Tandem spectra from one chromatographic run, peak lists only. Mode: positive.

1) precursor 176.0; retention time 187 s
mass_to_charge = [97.5, 98.9, 103.0, 106.5, 108.0, 111.0, 115.5, 116.0, 124.5, 126.0, 131.0, 133.0, 135.0, 144.0, 146.0, 148.0, 149.0, 153.0, 164.5, 174.1, 176.0, 176.1];
rel = [8, 13, 9, 16, 33, 12, 92, 13, 100, 8, 11, 20, 9, 32, 12, 22, 11, 30, 15, 15, 57, 8];

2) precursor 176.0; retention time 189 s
mass_to_charge = [96.0, 98.9, 106.5, 108.0, 111.0, 115.5, 116.9, 124.5, 130.0, 133.0, 135.0, 144.0, 147.0, 148.0, 149.0, 153.0, 158.0, 160.0, 164.5, 174.1, 176.0, 176.1];
rel = [9, 21, 31, 26, 24, 100, 10, 53, 8, 17, 8, 21, 9, 37, 18, 25, 9, 9, 8, 11, 54, 10];

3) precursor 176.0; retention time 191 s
mass_to_charge = [91.0, 96.0, 97.5, 98.9, 106.0, 108.0, 111.0, 115.5, 116.9, 124.5, 125.0, 126.0, 132.0, 133.0, 134.0, 144.0, 148.0, 149.0, 153.0, 174.1, 176.0, 176.0];
rel = [7, 8, 19, 30, 6, 26, 15, 53, 11, 100, 7, 7, 7, 22, 11, 19, 21, 8, 17, 6, 7, 37];

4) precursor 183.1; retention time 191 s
mass_to_charge = [71.9, 72.0, 98.9, 101.9, 111.0, 112.9, 116.9, 119.9, 121.0, 131.0, 133.0, 135.0, 135.1, 137.0, 137.0, 139.0, 147.1, 150.0, 152.1, 176.9, 183.0, 183.1];
rel = [11, 100, 45, 7, 11, 8, 15, 9, 22, 6, 7, 15, 8, 8, 10, 7, 8, 6, 7, 8, 7, 8];

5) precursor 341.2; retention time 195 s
mass_to_charge = [97.1, 98.9, 105.0, 107.0, 116.9, 125.1, 127.0, 136.1, 138.0, 138.1, 154.1, 155.1, 163.0, 170.0, 171.1, 183.0, 195.1, 196.1, 229.1, 253.0, 272.1, 281.1];
rel = [3, 9, 5, 3, 6, 5, 4, 5, 3, 3, 100, 7, 5, 3, 15, 3, 12, 4, 4, 3, 11, 4];

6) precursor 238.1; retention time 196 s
mass_to_charge = [97.0, 98.9, 109.0, 116.9, 124.0, 135.0, 153.0, 157.0, 159.0, 162.0, 173.0, 195.0, 195.1, 196.1, 197.0, 209.1, 236.1, 238.1];
rel = [7, 100, 6, 78, 5, 31, 8, 6, 14, 5, 5, 6, 11, 6, 7, 7, 5, 17];

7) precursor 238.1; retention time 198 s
mass_to_charge = [71.9, 96.0, 98.9, 106.0, 116.9, 120.0, 135.0, 138.0, 138.0, 153.0, 159.0, 160.0, 173.0, 195.0, 195.1, 199.0, 213.0, 215.0, 238.1];
rel = [4, 8, 100, 5, 53, 5, 32, 4, 9, 19, 6, 4, 4, 5, 6, 4, 5, 4, 4];

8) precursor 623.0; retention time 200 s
mass_to_charge = [289.9, 291.9, 331.9, 333.9, 351.9, 353.9, 394.0, 414.0, 416.0, 456.0, 458.0, 476.0, 478.0, 479.0, 540.0, 541.0, 558.0, 623.0];
rel = [5, 5, 10, 4, 7, 4, 17, 12, 12, 19, 5, 21, 39, 4, 92, 10, 31, 100];

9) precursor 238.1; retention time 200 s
mass_to_charge = [98.9, 102.9, 116.9, 132.0, 135.0, 135.1, 138.0, 147.1, 153.0, 153.0, 163.0, 177.0, 195.1];
rel = [100, 5, 68, 8, 29, 8, 11, 6, 10, 7, 5, 6, 13];

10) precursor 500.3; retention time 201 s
mass_to_charge = [125.1, 126.1, 140.1, 143.1, 153.1, 154.1, 157.1, 170.1, 171.1, 172.1, 172.1, 195.1, 230.0, 278.2, 290.1, 295.2, 296.2, 313.2, 323.2, 332.0, 337.1, 341.2];
rel = [9, 41, 13, 31, 5, 97, 13, 10, 100, 7, 10, 45, 6, 5, 6, 32, 6, 27, 7, 11, 11, 13];

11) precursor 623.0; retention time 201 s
mass_to_charge = [289.9, 331.9, 351.9, 353.9, 374.0, 394.0, 414.0, 416.0, 456.0, 458.0, 476.0, 478.0, 540.0, 541.0, 558.0, 623.0];
rel = [6, 9, 7, 4, 5, 19, 13, 16, 17, 5, 19, 40, 94, 10, 34, 100];

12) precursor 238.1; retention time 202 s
mass_to_charge = [98.9, 105.0, 116.9, 124.1, 128.0, 133.0, 135.0, 153.0, 176.0, 177.0, 193.0, 195.0, 195.1];
rel = [100, 7, 71, 6, 6, 6, 26, 16, 5, 6, 5, 7, 16];

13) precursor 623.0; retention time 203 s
mass_to_charge = [331.9, 333.9, 351.9, 353.9, 394.0, 414.0, 416.0, 456.0, 458.0, 476.0, 478.0, 540.0, 541.0, 558.0, 623.0];
rel = [9, 5, 7, 5, 18, 10, 12, 16, 6, 19, 36, 87, 9, 35, 100];

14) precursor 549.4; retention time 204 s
mass_to_charge = [98.9, 195.1, 209.1, 223.0, 250.1, 270.1, 289.1, 304.0, 329.1, 332.0, 335.2, 337.1, 357.0, 362.2, 363.2, 364.2, 549.3, 549.4];
rel = [6, 39, 14, 5, 6, 5, 5, 5, 6, 8, 5, 10, 5, 47, 54, 17, 12, 100];

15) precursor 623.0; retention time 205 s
mass_to_charge = [289.9, 331.9, 351.9, 353.9, 394.0, 396.0, 414.0, 416.0, 456.0, 458.0, 476.0, 478.0, 479.0, 540.0, 541.0, 558.0, 623.0];
rel = [5, 10, 6, 4, 18, 4, 15, 14, 19, 7, 23, 35, 5, 90, 11, 33, 100];

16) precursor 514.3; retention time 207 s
mass_to_charge = [140.1, 141.1, 154.1, 155.1, 156.1, 157.1, 158.1, 170.1, 171.1, 172.1, 195.1, 291.2, 292.2, 305.2, 309.2, 310.2, 323.2, 324.2, 327.2, 328.2, 341.2, 342.2];
rel = [37, 4, 100, 11, 3, 66, 8, 5, 97, 11, 13, 9, 5, 5, 30, 7, 15, 4, 26, 8, 11, 4];

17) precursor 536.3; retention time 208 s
mass_to_charge = [193.1, 195.1, 196.1, 210.1, 337.1, 345.1, 349.2, 350.2, 351.2, 363.2, 364.2, 367.2, 377.2, 379.2, 536.3];
rel = [3, 10, 1, 2, 3, 1, 42, 10, 2, 22, 3, 1, 1, 1, 100];

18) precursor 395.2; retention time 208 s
mass_to_charge = [98.9, 116.9, 138.0, 193.1, 195.1, 311.0, 363.2, 364.2, 395.2];
rel = [6, 4, 2, 3, 13, 2, 100, 25, 18];

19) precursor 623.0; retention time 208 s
mass_to_charge = [289.9, 331.9, 351.9, 394.0, 414.0, 416.0, 456.0, 476.0, 478.0, 540.0, 541.0, 558.0, 623.0];
rel = [6, 8, 7, 16, 12, 12, 13, 17, 35, 90, 9, 32, 100];

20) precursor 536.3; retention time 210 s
mass_to_charge = [110.0, 154.1, 171.1, 195.1, 196.1, 232.1, 238.0, 305.0, 325.1, 337.1, 349.2, 350.2, 363.2, 364.2, 364.2, 370.1, 384.2, 394.9, 533.4, 536.3];
rel = [3, 3, 4, 35, 4, 4, 2, 2, 2, 8, 46, 9, 31, 2, 8, 5, 3, 2, 2, 100];

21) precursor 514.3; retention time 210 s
mass_to_charge = [109.1, 140.1, 149.0, 154.1, 155.1, 156.1, 157.1, 158.1, 170.1, 171.1, 172.1, 195.1, 196.1, 235.0, 283.1, 291.2, 292.2, 306.2, 309.2, 323.2, 327.2, 341.2];
rel = [6, 9, 6, 100, 14, 7, 45, 6, 10, 96, 12, 52, 8, 7, 8, 7, 7, 8, 22, 19, 10, 9];

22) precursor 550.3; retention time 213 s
mass_to_charge = [193.1, 210.1, 363.2, 364.2, 365.2, 550.3];
rel = [2, 2, 56, 11, 2, 100];

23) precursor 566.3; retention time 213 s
mass_to_charge = [195.1, 361.2, 379.2, 380.2, 381.2, 397.2, 398.2, 399.2, 566.3];
rel = [2, 2, 77, 17, 3, 72, 17, 2, 100];

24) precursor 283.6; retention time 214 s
mass_to_charge = [97.1, 107.0, 125.1, 142.1, 154.1, 155.1, 170.1, 171.1, 195.1, 226.1, 227.0, 244.1, 245.1, 245.1, 246.1, 260.6, 261.1, 262.1, 263.1, 274.6, 275.1, 283.6];
rel = [7, 4, 8, 4, 46, 4, 7, 13, 3, 48, 5, 83, 11, 4, 3, 11, 4, 100, 9, 26, 8, 9];

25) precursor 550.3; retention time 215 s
mass_to_charge = [193.1, 195.1, 210.1, 363.2, 364.2, 365.2, 550.3];
rel = [2, 2, 2, 69, 15, 2, 100];

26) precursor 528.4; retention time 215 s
mass_to_charge = [125.1, 153.1, 154.1, 155.1, 170.1, 171.1, 172.1, 305.2, 306.2, 323.2, 324.2, 341.2, 342.2];
rel = [2, 3, 91, 9, 3, 100, 11, 6, 4, 20, 6, 23, 4];

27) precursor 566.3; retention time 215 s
mass_to_charge = [154.1, 195.1, 361.2, 379.2, 380.2, 383.2, 397.2, 398.2, 399.2, 563.3, 564.3, 566.3];
rel = [2, 10, 3, 78, 15, 4, 87, 26, 2, 4, 2, 100];

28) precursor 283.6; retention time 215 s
mass_to_charge = [83.0, 98.9, 109.1, 125.1, 153.1, 154.1, 170.1, 171.1, 195.1, 208.0, 226.0, 227.1, 230.0, 230.6, 244.1, 245.1, 251.6, 260.6, 262.1, 263.1, 274.6, 275.1];
rel = [8, 9, 11, 12, 7, 59, 6, 7, 13, 6, 32, 6, 5, 8, 100, 9, 7, 21, 77, 6, 26, 7];

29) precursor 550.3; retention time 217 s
mass_to_charge = [171.1, 193.1, 195.1, 363.2, 364.2, 381.2, 550.3];
rel = [2, 2, 4, 66, 12, 1, 100];

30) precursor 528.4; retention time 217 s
mass_to_charge = [109.1, 137.1, 140.1, 153.1, 154.1, 155.1, 170.1, 171.1, 172.1, 172.1, 195.1, 199.2, 305.2, 306.2, 323.2, 324.2, 341.2, 342.2];
rel = [3, 2, 3, 3, 92, 7, 3, 100, 3, 10, 4, 3, 5, 3, 20, 6, 25, 8];

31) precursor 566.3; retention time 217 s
mass_to_charge = [195.1, 196.1, 244.1, 262.1, 308.2, 337.1, 351.1, 361.2, 369.2, 379.2, 379.2, 380.2, 381.2, 382.1, 397.2, 398.2, 420.2, 563.3, 563.3, 564.4, 566.2, 566.3];
rel = [22, 4, 3, 3, 4, 7, 6, 3, 4, 90, 5, 16, 5, 5, 74, 20, 4, 4, 5, 4, 4, 100];

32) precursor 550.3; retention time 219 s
mass_to_charge = [98.9, 154.1, 176.1, 195.1, 215.0, 289.0, 323.2, 332.0, 335.2, 337.1, 353.6, 363.2, 364.2, 377.2, 384.2, 398.2, 548.3, 550.3];
rel = [2, 2, 2, 14, 2, 2, 2, 3, 5, 2, 2, 48, 14, 2, 4, 3, 2, 100];

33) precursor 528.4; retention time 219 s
mass_to_charge = [126.1, 136.1, 153.1, 154.1, 155.1, 170.1, 171.1, 172.1, 172.1, 193.0, 195.1, 196.1, 233.0, 260.1, 281.1, 293.0, 305.2, 306.2, 323.2, 325.2, 337.1, 341.2];
rel = [5, 5, 3, 69, 17, 7, 100, 6, 5, 4, 24, 6, 4, 3, 4, 5, 7, 4, 16, 4, 10, 17];

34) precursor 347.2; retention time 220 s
mass_to_charge = [81.0, 98.9, 123.0, 125.1, 133.1, 150.9, 195.1, 203.0, 225.0, 243.0, 265.0, 347.2];
rel = [6, 7, 6, 5, 6, 5, 24, 7, 6, 12, 6, 100];

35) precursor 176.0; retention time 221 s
mass_to_charge = [96.0, 98.9, 106.5, 107.9, 108.0, 111.0, 115.5, 116.9, 124.5, 125.0, 133.0, 144.0, 146.0, 148.0, 149.0, 150.1, 153.0, 153.5, 160.0, 164.5, 174.1, 176.0];
rel = [7, 14, 39, 14, 47, 9, 79, 9, 100, 13, 38, 32, 7, 8, 8, 9, 8, 10, 10, 11, 20, 46];

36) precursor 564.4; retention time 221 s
mass_to_charge = [171.1, 193.1, 195.1, 210.1, 363.2, 364.2, 377.2, 378.2, 379.2, 381.2, 391.2, 392.3, 396.2, 562.3, 564.4];
rel = [1, 1, 3, 1, 18, 4, 31, 7, 1, 1, 2, 1, 1, 1, 100];

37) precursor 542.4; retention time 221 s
mass_to_charge = [154.1, 155.1, 168.1, 170.1, 171.1, 172.1, 172.1, 182.1, 185.1, 195.1, 199.2, 200.2, 319.2, 320.2, 323.2, 324.2, 337.2, 338.2, 341.2, 355.2, 356.2, 369.3];
rel = [88, 11, 28, 5, 100, 6, 11, 29, 33, 17, 25, 5, 8, 6, 12, 5, 23, 8, 12, 20, 8, 6];

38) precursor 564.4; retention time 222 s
mass_to_charge = [145.0, 195.1, 210.1, 316.2, 322.2, 337.1, 349.2, 350.2, 363.2, 364.2, 375.2, 377.2, 378.2, 379.2, 379.2, 380.3, 391.2, 392.2, 393.3, 395.2, 562.3, 564.4];
rel = [1, 3, 1, 1, 1, 1, 5, 2, 19, 3, 1, 28, 6, 1, 2, 1, 9, 2, 1, 1, 3, 100];

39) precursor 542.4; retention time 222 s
mass_to_charge = [140.1, 154.1, 155.1, 157.1, 168.1, 170.1, 171.1, 172.1, 182.1, 184.1, 185.1, 195.1, 199.2, 200.2, 319.2, 327.2, 337.2, 338.2, 341.2, 351.3, 355.3, 369.3];
rel = [7, 70, 12, 19, 17, 5, 100, 12, 35, 5, 15, 27, 27, 6, 6, 7, 10, 7, 7, 6, 17, 8];

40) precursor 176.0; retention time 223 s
mass_to_charge = [81.0, 91.0, 98.9, 106.5, 107.9, 108.0, 111.0, 115.5, 116.0, 124.5, 125.0, 130.0, 133.0, 134.0, 135.0, 144.0, 147.0, 148.0, 149.0, 153.0, 164.5, 176.0];
rel = [8, 10, 14, 9, 6, 31, 6, 54, 8, 100, 11, 13, 32, 8, 8, 26, 8, 16, 9, 9, 8, 31];

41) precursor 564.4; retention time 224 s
mass_to_charge = [135.0, 151.0, 195.1, 205.0, 228.1, 246.1, 290.2, 337.1, 349.2, 350.2, 363.2, 364.2, 377.2, 378.2, 379.2, 380.2, 391.2, 398.2, 399.2, 401.0, 562.4, 564.4];
rel = [2, 2, 14, 2, 2, 2, 2, 3, 14, 5, 8, 3, 20, 6, 2, 7, 7, 26, 2, 2, 3, 100];

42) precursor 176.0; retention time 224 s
mass_to_charge = [97.5, 98.9, 106.5, 108.0, 109.0, 111.0, 115.5, 116.9, 118.0, 124.5, 125.0, 131.0, 133.0, 134.0, 135.0, 136.5, 138.0, 148.0, 153.0, 160.1, 161.0, 176.0];
rel = [8, 19, 11, 32, 9, 8, 61, 10, 9, 100, 7, 7, 13, 8, 6, 6, 9, 15, 17, 7, 6, 49];

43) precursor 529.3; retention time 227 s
mass_to_charge = [109.1, 126.1, 154.1, 155.1, 168.1, 171.1, 172.1, 173.1, 193.1, 195.1, 196.1, 199.1, 204.1, 211.1, 244.1, 324.2, 338.1, 341.1, 527.3];
rel = [10, 8, 100, 9, 6, 23, 87, 24, 6, 60, 10, 6, 5, 8, 5, 9, 7, 6, 6];

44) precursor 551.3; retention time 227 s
mass_to_charge = [133.9, 151.0, 154.1, 161.9, 171.1, 182.1, 195.1, 199.2, 333.2, 334.2, 337.1, 338.1, 351.3, 352.2, 361.2, 362.2, 363.2, 364.2, 369.3, 548.4, 549.4, 551.3];
rel = [6, 6, 17, 7, 18, 98, 90, 74, 9, 9, 7, 10, 31, 16, 8, 6, 6, 40, 25, 17, 8, 100];

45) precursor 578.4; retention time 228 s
mass_to_charge = [195.1, 210.1, 221.1, 363.2, 364.2, 377.2, 391.2, 392.2, 393.3, 576.4, 578.4];
rel = [1, 1, 1, 5, 1, 1, 33, 8, 1, 2, 100];

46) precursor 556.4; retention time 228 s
mass_to_charge = [153.1, 154.1, 155.1, 170.1, 171.1, 172.1, 181.1, 182.1, 183.1, 195.1, 199.2, 200.2, 306.2, 323.2, 333.2, 334.2, 341.2, 342.2, 351.3, 352.2, 369.3, 370.3];
rel = [4, 71, 8, 10, 98, 8, 8, 100, 14, 10, 97, 14, 4, 14, 12, 12, 15, 4, 32, 21, 45, 11];

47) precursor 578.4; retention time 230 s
mass_to_charge = [193.1, 195.1, 210.1, 337.1, 363.2, 364.2, 391.2, 392.2, 393.3, 576.4, 578.4];
rel = [1, 1, 1, 1, 19, 5, 28, 5, 1, 1, 100];

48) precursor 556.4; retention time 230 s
mass_to_charge = [153.1, 154.1, 155.1, 170.1, 171.1, 172.1, 182.1, 195.1, 198.1, 199.2, 200.2, 305.2, 323.2, 324.2, 333.2, 334.2, 341.2, 342.2, 351.3, 352.2, 369.3, 370.3];
rel = [4, 78, 10, 3, 100, 10, 15, 12, 5, 17, 3, 2, 10, 3, 7, 6, 15, 3, 15, 5, 15, 3];

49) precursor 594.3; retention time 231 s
mass_to_charge = [154.1, 171.1, 195.1, 263.0, 284.1, 337.1, 350.2, 351.2, 379.2, 383.2, 396.2, 397.2, 407.2, 408.2, 411.2, 425.2, 426.2, 427.2, 451.4, 591.3, 591.4, 594.3];
rel = [10, 5, 35, 6, 6, 10, 7, 6, 21, 5, 7, 34, 54, 11, 5, 38, 9, 7, 5, 6, 5, 100];

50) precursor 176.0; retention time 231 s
mass_to_charge = [80.0, 97.5, 98.9, 106.5, 108.0, 111.0, 115.5, 124.5, 125.0, 125.9, 132.9, 133.0, 134.0, 144.0, 146.0, 147.0, 148.0, 149.0, 153.0, 160.0, 174.1, 176.0];
rel = [8, 12, 10, 14, 31, 23, 46, 100, 13, 8, 9, 17, 12, 35, 8, 15, 26, 12, 18, 8, 21, 45];

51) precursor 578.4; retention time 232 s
mass_to_charge = [118.9, 138.0, 154.1, 195.1, 210.1, 238.1, 260.0, 308.2, 337.1, 349.2, 350.2, 363.2, 364.2, 391.2, 392.2, 412.2, 475.1, 516.3, 517.3, 548.4, 576.4, 578.4];
rel = [1, 1, 2, 5, 1, 1, 1, 1, 2, 2, 1, 12, 3, 21, 7, 1, 1, 3, 1, 1, 2, 100];

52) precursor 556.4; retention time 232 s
mass_to_charge = [154.1, 155.1, 157.1, 170.1, 171.1, 172.1, 181.1, 182.1, 183.1, 195.1, 198.1, 199.2, 200.1, 323.2, 333.2, 334.2, 341.2, 342.2, 351.3, 352.2, 369.3, 370.3];
rel = [96, 13, 10, 5, 100, 10, 5, 39, 12, 44, 9, 51, 9, 10, 15, 10, 13, 5, 19, 10, 29, 10];

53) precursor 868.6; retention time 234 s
mass_to_charge = [154.1, 171.1, 172.1, 306.2, 307.2, 308.2, 323.2, 324.2, 324.2, 341.2, 342.2, 343.2, 476.3, 477.3, 494.4, 495.4, 496.4];
rel = [15, 37, 3, 5, 37, 9, 14, 8, 9, 100, 20, 3, 7, 3, 82, 23, 4];

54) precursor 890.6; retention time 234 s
mass_to_charge = [354.2, 494.4, 516.3, 550.3, 551.4, 703.5, 704.5, 705.5, 706.0, 890.4, 890.6];
rel = [1, 1, 1, 4, 1, 10, 3, 1, 1, 1, 100];

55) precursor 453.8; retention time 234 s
mass_to_charge = [125.1, 135.0, 142.1, 153.1, 154.1, 170.1, 171.1, 171.1, 195.1, 262.1, 266.6, 267.1, 275.2, 275.7, 360.2, 360.7, 362.2, 379.2, 380.2, 397.2, 398.2, 453.8];
rel = [20, 14, 17, 15, 23, 82, 18, 23, 34, 15, 11, 15, 100, 37, 24, 21, 12, 69, 16, 47, 12, 23];

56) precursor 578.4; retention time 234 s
mass_to_charge = [156.1, 171.1, 195.1, 264.2, 327.1, 334.2, 336.2, 337.1, 354.3, 363.2, 364.2, 382.5, 391.2, 392.2, 405.3, 426.2, 576.4, 576.4, 578.4];
rel = [3, 3, 13, 4, 3, 3, 9, 11, 3, 20, 6, 4, 23, 11, 3, 7, 4, 6, 100];

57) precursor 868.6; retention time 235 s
mass_to_charge = [154.1, 157.1, 170.1, 171.1, 172.1, 305.2, 306.2, 307.2, 308.2, 323.2, 324.2, 324.3, 325.2, 341.2, 342.2, 343.2, 355.3, 476.3, 494.4, 495.4, 496.4, 528.4];
rel = [17, 3, 3, 36, 2, 4, 3, 39, 6, 14, 8, 13, 3, 100, 18, 3, 3, 7, 61, 18, 5, 2];

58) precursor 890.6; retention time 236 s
mass_to_charge = [195.1, 229.1, 340.3, 703.5, 704.5, 705.5, 890.6];
rel = [5, 3, 2, 13, 3, 2, 100];

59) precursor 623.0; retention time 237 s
mass_to_charge = [289.9, 331.9, 333.9, 351.9, 353.9, 394.0, 396.0, 414.0, 416.0, 456.0, 458.0, 476.0, 478.0, 479.0, 540.0, 541.0, 558.0, 623.0];
rel = [5, 10, 5, 9, 5, 18, 4, 14, 16, 16, 7, 26, 42, 5, 96, 10, 37, 100];

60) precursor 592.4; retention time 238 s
mass_to_charge = [170.1, 195.1, 196.1, 210.1, 248.1, 308.2, 310.2, 337.1, 348.2, 351.2, 354.2, 363.2, 364.2, 370.2, 377.2, 391.2, 405.3, 406.3, 565.9, 589.3, 590.4, 592.4];
rel = [2, 6, 2, 2, 1, 5, 2, 3, 2, 2, 2, 18, 3, 2, 3, 2, 21, 2, 1, 3, 8, 100];

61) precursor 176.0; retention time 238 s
mass_to_charge = [96.0, 98.9, 106.5, 108.0, 111.0, 111.0, 115.5, 116.9, 124.5, 125.0, 133.0, 134.0, 135.0, 138.0, 140.0, 144.0, 147.0, 148.0, 149.0, 153.0, 174.1, 176.0];
rel = [9, 12, 10, 52, 8, 20, 55, 10, 100, 11, 33, 11, 12, 14, 9, 19, 13, 26, 22, 11, 29, 62];

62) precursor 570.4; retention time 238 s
mass_to_charge = [110.0, 126.1, 153.1, 154.1, 155.1, 171.1, 172.1, 182.1, 195.1, 196.1, 199.1, 210.2, 213.2, 227.2, 306.2, 323.2, 336.2, 337.1, 341.2, 348.2, 365.3, 383.3];
rel = [8, 6, 11, 56, 7, 100, 6, 11, 63, 16, 10, 16, 12, 15, 7, 15, 7, 7, 12, 11, 15, 12];

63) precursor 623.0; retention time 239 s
mass_to_charge = [195.1, 287.9, 289.9, 310.2, 331.9, 351.9, 353.9, 394.0, 414.0, 416.0, 456.0, 458.0, 476.0, 478.0, 540.0, 541.0, 558.0, 623.0];
rel = [4, 4, 6, 6, 9, 9, 5, 18, 10, 11, 19, 6, 17, 36, 100, 11, 33, 97];

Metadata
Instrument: impact HD
Run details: run type: blank
Title: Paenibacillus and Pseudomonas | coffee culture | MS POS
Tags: Coffee, Microbial culture
